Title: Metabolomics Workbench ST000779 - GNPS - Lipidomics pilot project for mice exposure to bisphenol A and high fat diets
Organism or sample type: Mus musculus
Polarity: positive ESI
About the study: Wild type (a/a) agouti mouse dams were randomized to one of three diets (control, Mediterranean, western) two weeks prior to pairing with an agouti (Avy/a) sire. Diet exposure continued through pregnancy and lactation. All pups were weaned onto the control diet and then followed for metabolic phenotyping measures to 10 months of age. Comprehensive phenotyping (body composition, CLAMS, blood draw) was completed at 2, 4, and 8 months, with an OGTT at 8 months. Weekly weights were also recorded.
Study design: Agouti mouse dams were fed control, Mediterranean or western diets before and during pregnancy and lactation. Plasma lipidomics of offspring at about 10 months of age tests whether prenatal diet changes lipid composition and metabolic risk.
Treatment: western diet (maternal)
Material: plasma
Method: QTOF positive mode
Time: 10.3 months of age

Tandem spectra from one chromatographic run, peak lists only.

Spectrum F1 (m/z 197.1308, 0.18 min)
197.129:100 155.081:59 116.968:50 169.894:29 155.979:13 117.972:13 113.036:13 173.990:12 137.904:12 88.937:8 155.047:7 155.117:7 154.906:7 154.976:7 137.106:6 154.992:5 118.975:5 154.095:4 179.115:3 69.962:2 131.962:2 172.986:2 169.096:2 84.082:2

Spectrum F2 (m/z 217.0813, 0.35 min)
204.123:100 135.002:7 204.058:5 189.086:5 217.084:5 98.920:4

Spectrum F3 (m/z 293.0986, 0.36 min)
258.110:100 112.897:80 217.018:24 184.074:22 114.893:20 136.941:18 204.124:10 160.060:9 150.980:9 258.074:8 220.120:7 116.890:5 174.848:5 202.107:4 217.125:4 132.069:4 135.000:3 235.094:3

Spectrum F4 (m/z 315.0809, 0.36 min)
150.977:100 258.112:35 315.084:20 292.876:8 293.155:8 114.892:8 235.093:7 184.071:5 204.122:5 256.822:5 112.896:4 135.003:4 217.018:4 174.849:4 198.868:3 287.163:3

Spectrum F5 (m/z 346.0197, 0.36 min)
166.951:100 346.016:70 331.048:54 287.054:43 330.958:32 302.028:31 315.082:29 258.111:25 165.966:24 269.044:22 182.116:21 314.987:16 249.061:16 225.056:16 331.212:15 248.783:15 243.067:13 272.828:12 263.982:11 150.974:9 305.062:8 315.195:7 284.026:7 331.135:6 248.957:5 331.105:5 262.922:5 212.843:5 328.018:5 218.944:5 249.005:4 112.896:4 286.018:4 98.919:4 217.013:4 330.772:4

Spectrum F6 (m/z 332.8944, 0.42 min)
234.918:100 136.941:99 332.896:15 218.944:13 300.946:9

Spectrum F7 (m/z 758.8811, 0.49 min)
542.887:100 578.908:97 758.884:96 316.918:84 444.909:81 640.865:76 641.155:68 629.254:56 542.930:52 300.943:50 480.929:46 640.917:39 464.955:36 234.920:36 612.847:35 641.070:34 218.941:34 332.892:33 398.920:31 394.909:31 223.022:30 628.264:30 496.896:29 448.977:28 580.830:27 334.879:26 514.863:25 292.875:25 460.898:25 284.975:24 628.956:23 628.838:22 176.876:21 378.927:21 543.071:21 698.805:21

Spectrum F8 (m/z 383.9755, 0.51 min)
383.976:100 331.046:45 287.057:25 243.065:8 225.055:8 269.045:6 337.970:5 270.950:4 339.976:4 346.022:4 265.951:3 305.067:3 331.208:2 261.076:2 199.076:2 293.980:2 302.025:2 213.051:1

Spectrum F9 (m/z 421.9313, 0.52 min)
383.976:100 421.932:57 331.047:13 287.057:8 337.972:7 339.978:6 346.023:6 265.952:5 384.295:4 384.194:3

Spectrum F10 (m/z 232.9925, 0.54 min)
232.992:100 187.127:88 150.974:4

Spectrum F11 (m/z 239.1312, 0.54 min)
232.992:100 163.076:85 187.127:51 105.033:39 59.051:21 233.189:12 233.196:6 72.047:6 117.089:5 53.043:5 221.149:4 116.968:4 170.081:3 155.044:3

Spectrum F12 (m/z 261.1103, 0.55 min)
261.110:100 163.076:40 232.992:40 187.126:19 239.131:18 144.043:16 233.207:10 233.077:10 239.000:9 221.147:5 197.091:4 239.044:3 239.107:3 171.054:3 148.098:3 239.160:3 239.173:3 233.154:3 229.041:3 217.021:2 217.159:2 200.950:2 151.121:2 239.292:2 239.038:2 226.190:2 96.922:2 147.091:1
